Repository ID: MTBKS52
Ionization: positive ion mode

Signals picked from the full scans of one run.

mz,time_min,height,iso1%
526.531,14.92,4.3e1,-
494.475,14.92,4.1e1,-
516.450,14.92,1.9e1,-
476.415,14.92,1.3e1,-
664.661,14.93,2.3e1,-
644.614,14.93,2.2e1,-
572.518,14.93,2.1e1,-
167.987,14.93,9.1e0,-
520.482,14.93,4.6e1,-
622.620,14.93,3.7e1,-
165.987,14.93,2.7e1,-
509.477,14.93,2.4e1,-
141.954,14.93,2.0e1,-
684.626,14.93,9.1e0,-
557.485,14.93,8.8e0,-
508.482,14.94,5.7e1,-
566.559,14.94,4.4e1,-
546.493,14.94,4.1e1,-
563.537,14.94,2.0e1,-
575.519,14.94,1.9e1,-
513.519,14.94,1.3e1,-
670.624,14.94,1.3e1,-
558.504,14.95,2.5e1,-
495.475,14.95,1.9e1,-
637.638,14.95,1.8e1,-
113.960,14.95,1.5e1,-
145.957,14.96,3.9e1,-
568.567,14.96,3.3e1,-
660.643,14.96,2.9e1,-
466.429,14.96,2.6e1,-
504.448,14.96,2.5e1,-
638.641,14.96,2.3e1,-
452.413,14.96,1.9e1,-
656.603,14.96,1.6e1,-
533.478,14.96,1.6e1,-
654.649,14.96,1.4e1,-
603.556,14.96,1.4e1,-
306.896,14.96,1.2e1,-
286.915,14.96,1.1e1,-
576.538,14.97,3.2e1,-
539.538,14.97,1.7e1,-
496.474,14.98,4.6e1,-
284.912,14.98,2.8e1,-
650.651,14.98,2.5e1,-
486.503,14.98,1.4e1,-
532.481,14.98,3.8e1,-
157.084,14.98,3.7e1,-
602.559,14.98,3.7e1,-
523.491,14.98,2.8e1,-
143.067,14.98,1.8e1,-
634.621,14.99,3.6e1,57
244.881,14.99,2.4e1,-
497.488,14.99,1.9e1,-
125.970,14.99,1.2e1,-
186.979,15.00,4.8e1,-
574.530,15.00,4.1e1,-
103.959,15.00,1.0e1,-
552.540,15.01,5.8e1,-
510.499,15.01,5.2e1,-
453.783,15.01,2.1e1,-
137.959,15.01,1.3e1,-
458.464,15.01,8.4e0,-
534.499,15.02,5.0e1,-
470.466,15.02,2.4e1,-
612.570,15.02,2.1e1,-
256.917,15.02,1.9e1,-
146.984,15.02,1.6e1,-
718.702,15.02,1.1e1,-
548.510,15.03,4.9e1,-
245.877,15.03,4.4e1,-
482.475,15.03,4.1e1,-
560.512,15.03,3.9e1,59
652.661,15.03,2.1e1,-
597.613,15.03,2.1e1,-
603.560,15.03,1.4e1,-
156.996,15.03,8.1e0,-
546.506,15.04,4.2e1,-
518.461,15.04,3.0e1,-
466.444,15.04,2.7e1,-
521.490,15.04,2.3e1,-
692.678,15.04,1.6e1,-
226.949,15.04,9.1e0,-
608.607,15.04,4.6e1,-
498.507,15.04,3.6e1,-
666.665,15.04,2.8e1,-
544.479,15.04,2.6e1,-
672.625,15.04,2.2e1,-
117.959,15.04,2.0e1,-
573.504,15.04,1.8e1,-
224.988,15.04,1.5e1,-
528.442,15.04,1.0e1,-
550.528,15.05,6.3e1,-
648.630,15.05,3.4e1,-
456.450,15.05,2.7e1,-
549.517,15.05,2.7e1,-
101.965,15.05,1.7e1,-
113.516,15.05,1.3e1,-
564.544,15.06,5.7e1,-
138.978,15.06,3.5e1,-
468.444,15.06,3.4e1,-
581.557,15.06,1.7e1,-
670.632,15.06,1.7e1,-
601.550,15.06,1.4e1,-
499.497,15.06,1.4e1,-
604.581,15.07,4.4e1,-
142.986,15.07,4.0e1,-
676.666,15.07,2.8e1,-
651.652,15.07,1.8e1,-
494.797,15.07,1.8e1,-
306.897,15.07,1.1e1,-
428.421,15.07,9.7e0,-
689.651,15.07,9.1e0,-
111.906,15.07,8.4e0,-
186.975,15.08,5.8e1,-
602.549,15.08,3.4e1,-
537.515,15.08,3.0e1,-
553.541,15.08,2.6e1,-
241.885,15.08,2.4e1,-
593.569,15.08,2.3e1,-
574.525,15.09,4.5e1,-
646.620,15.09,3.7e1,-
591.539,15.09,2.6e1,-
674.671,15.09,2.1e1,-
590.557,15.09,4.4e1,-
245.879,15.09,3.8e1,-
470.475,15.09,2.8e1,-
539.524,15.09,2.6e1,-
507.464,15.09,2.2e1,-
611.621,15.09,1.9e1,-
514.528,15.09,1.9e1,-
167.982,15.09,1.6e1,-
524.507,15.10,5.7e1,-
586.537,15.10,3.0e1,-
100.958,15.10,2.4e1,-
589.550,15.10,1.9e1,-
482.464,15.11,4.6e1,-
582.588,15.11,3.5e1,-
558.489,15.11,3.1e1,-
481.458,15.11,1.7e1,-
710.655,15.11,1.7e1,-
716.695,15.11,1.1e1,-
534.499,15.12,6.7e1,-
614.559,15.12,3.0e1,-
141.951,15.12,2.9e1,-
657.580,15.12,1.2e1,-
223.992,15.13,4.9e1,-
674.648,15.13,3.2e1,-
635.618,15.13,2.8e1,-
454.422,15.13,2.5e1,-
117.960,15.13,2.3e1,-
559.383,15.13,2.3e1,-
113.961,15.13,1.8e1,-
686.621,15.13,1.8e1,-
520.483,15.14,5.4e1,-
662.649,15.14,2.8e1,-
521.493,15.14,2.3e1,-
657.627,15.14,1.4e1,-
608.596,15.15,5.2e1,-
596.601,15.15,4.0e1,-
110.017,15.15,3.0e1,-
583.607,15.15,2.1e1,-
105.954,15.15,1.0e1,-
568.565,15.15,5.4e1,-
484.474,15.15,3.9e1,-
554.420,15.15,2.3e1,-
528.530,15.15,1.9e1,-
628.575,15.15,1.9e1,-
505.444,15.15,1.6e1,-
701.680,15.15,1.1e1,-
144.980,15.16,5.9e1,-
578.562,15.16,5.4e1,-
532.475,15.16,4.3e1,-
644.609,15.16,3.3e1,-
630.570,15.16,3.3e1,-
453.780,15.16,3.2e1,-
530.462,15.16,3.0e1,-
621.623,15.16,3.0e1,-
114.012,15.16,2.5e1,-
514.520,15.16,2.0e1,-
559.508,15.16,1.7e1,-
442.434,15.16,1.4e1,-
654.567,15.16,1.4e1,-
458.474,15.16,1.2e1,-
145.953,15.17,5.8e1,-
620.595,15.17,5.2e1,-
101.505,15.17,4.3e1,-
660.629,15.17,3.6e1,-
595.583,15.17,1.9e1,-
490.438,15.17,1.8e1,-
156.988,15.17,1.6e1,-
685.636,15.17,1.4e1,-
102.505,15.17,1.2e1,-
691.669,15.17,1.1e1,-
338.335,15.17,1.1e1,-
503.439,15.17,8.2e0,-
586.520,15.18,4.0e1,-
523.502,15.18,3.6e1,-
502.445,15.18,1.6e1,-
138.975,15.19,4.3e1,-
101.008,15.19,3.8e1,-
